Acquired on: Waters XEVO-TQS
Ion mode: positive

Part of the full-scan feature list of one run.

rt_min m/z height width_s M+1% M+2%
16.12 796.335 7.4e6 146 - -
16.12 550.608 6.8e6 57 - -
16.17 603.224 2.1e7 47 - -
16.17 603.544 2.0e7 44 - -
16.17 603.032 1.7e7 44 - -
16.17 602.904 1.5e7 28 - -
16.17 602.968 1.5e7 41 - -
16.17 822.449 1.2e7 35 - -
16.17 602.840 1.1e7 35 - -
16.17 822.257 1.0e7 35 - -
16.17 822.321 9.8e6 38 - -
16.17 604.120 9.3e6 41 - -
16.17 822.129 9.2e6 35 - -
16.17 836.402 9.0e6 28 - -
16.17 604.184 8.7e6 41 - -
16.17 810.416 8.7e6 177 - -
16.17 810.544 8.3e6 41 - -
16.17 823.345 8.3e6 28 - -
16.17 810.352 8.0e6 212 - -
16.17 822.769 7.9e6 25 - -
16.17 796.399 7.8e6 44 - -
16.17 810.736 7.6e6 73 - -
16.17 604.632 7.5e6 25 - -
16.17 810.224 7.4e6 155 - -
16.17 823.665 7.4e6 19 - -
16.17 811.248 7.1e6 22 - -
16.17 822.897 7.1e6 22 - -
16.17 823.153 7.1e6 32 - -
16.17 796.207 7.0e6 168 - -
16.17 836.786 7.0e6 25 - -
16.17 823.409 7.0e6 22 - -
16.17 836.594 6.8e6 16 - -
16.17 810.608 6.8e6 161 - -
16.17 836.658 6.6e6 22 - -
16.17 836.530 6.6e6 22 - -
16.23 850.164 1.3e8 16 - -
16.23 850.036 1.3e8 16 - -
16.23 850.100 1.3e8 16 - -
16.23 849.972 1.1e8 16 - -
16.23 849.908 6.7e7 16 - -
16.23 577.364 5.8e7 28 - -
16.23 577.300 5.7e7 28 - -
16.23 577.236 5.5e7 28 - -
16.23 577.428 5.5e7 28 - -
16.23 577.172 5.4e7 28 - -
16.23 577.108 5.3e7 28 - -
16.23 577.044 5.0e7 28 - -
16.23 576.980 4.4e7 28 - -
16.23 577.620 4.3e7 28 - -
16.23 849.844 4.3e7 16 - -
16.23 577.684 3.7e7 28 - -
16.23 577.748 3.3e7 28 - -
16.23 578.452 2.9e7 22 - -
16.23 578.196 2.9e7 25 - -
16.23 577.812 2.7e7 28 - -
16.23 578.324 2.6e7 25 - -
16.23 576.852 2.6e7 32 - -
16.23 578.004 2.6e7 25 - -
16.23 578.388 2.6e7 25 - -
16.23 578.068 2.5e7 25 - -
16.23 578.260 2.5e7 28 - -
16.23 578.516 2.5e7 28 - -
16.23 577.940 2.3e7 28 - -
16.23 578.132 2.3e7 28 - -
16.23 577.876 2.3e7 28 - -
16.23 578.580 2.1e7 28 - -
16.23 603.352 2.1e7 47 - -
16.23 578.644 2.1e7 25 - -
16.23 603.160 2.0e7 38 - -
16.23 576.788 2.0e7 28 - -
16.23 603.416 1.9e7 44 - -
16.23 603.480 1.9e7 32 - -
16.23 603.096 1.9e7 28 - -
16.23 603.288 1.8e7 44 - -
16.23 578.708 1.7e7 22 - -
16.23 603.608 1.7e7 22 - -
16.23 849.780 1.5e7 19 - -
16.23 603.672 1.4e7 44 - -
16.23 578.772 1.3e7 32 - -
16.23 578.900 1.3e7 60 - -
16.23 824.369 1.2e7 28 - -
16.23 824.561 1.2e7 28 - -
16.23 824.497 1.2e7 28 - -
16.23 604.312 1.2e7 22 - -
16.23 824.049 1.0e7 25 - -
16.23 824.689 1.0e7 28 - -
16.23 579.732 1.0e7 35 - -
16.23 824.113 1.0e7 28 - -
16.23 824.817 9.9e6 25 - -
16.23 824.177 9.7e6 35 - -
16.23 576.724 9.0e6 41 - -
16.23 603.928 8.7e6 25 - -
16.23 604.056 8.5e6 35 - -
16.23 810.672 8.4e6 44 - -
16.23 824.945 8.4e6 35 - -
16.23 604.376 8.3e6 47 - -
16.23 810.480 8.3e6 47 - -
16.23 604.568 8.2e6 44 - -
16.23 603.992 8.1e6 47 - -
16.23 838.387 8.0e6 44 - -
